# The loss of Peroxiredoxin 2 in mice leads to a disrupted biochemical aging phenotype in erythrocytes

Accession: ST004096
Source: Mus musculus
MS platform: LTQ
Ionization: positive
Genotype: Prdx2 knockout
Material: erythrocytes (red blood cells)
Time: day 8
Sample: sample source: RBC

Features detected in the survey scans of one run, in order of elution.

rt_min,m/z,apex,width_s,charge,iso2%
5.21,141.2,1.0e4,3,-,-
5.22,206.2,5.0e4,2,-,-
5.22,270.1,3.2e4,9,-,-
5.22,617.6,2.7e4,11,-,-
5.22,650.5,2.3e4,2,-,-
5.22,544.0,2.2e4,2,-,-
5.22,699.0,2.0e4,3,-,-
5.22,679.5,1.9e4,5,-,-
5.22,497.2,1.6e4,3,-,-
5.23,200.3,5.6e4,2,-,-
5.23,478.0,3.3e4,2,-,-
5.23,183.2,2.8e4,6,-,-
5.23,739.7,2.5e4,3,-,-
5.23,655.3,1.3e4,3,-,-
5.23,291.5,8.7e4,2,-,-
5.23,660.3,6.6e4,2,1,-
5.23,302.1,3.3e4,2,-,-
5.23,119.0,2.1e4,2,-,-
5.23,250.2,2.0e4,3,-,-
5.24,366.4,6.8e4,5,-,-
5.24,258.1,6.4e4,2,-,-
5.24,363.1,6.0e4,2,-,-
5.24,249.2,3.7e4,3,-,-
5.24,714.8,3.6e4,2,-,-
5.24,766.4,3.5e4,8,-,-
5.24,787.4,3.0e4,13,-,-
5.24,304.2,2.8e4,5,-,-
5.24,568.3,2.1e4,4,-,-
5.25,365.3,6.8e4,2,-,-
5.25,432.3,5.1e4,3,-,-
5.25,546.3,4.7e4,5,-,-
5.25,802.3,4.0e4,3,-,-
5.25,265.2,3.8e4,3,-,-
5.25,798.5,3.0e4,3,-,-
5.25,605.4,2.9e4,4,-,-
5.25,777.4,2.7e4,3,-,-
5.25,664.6,2.5e4,6,-,-
5.25,686.5,2.2e4,3,-,-
5.25,499.4,2.1e4,3,-,-
5.25,681.5,2.0e4,3,-,-
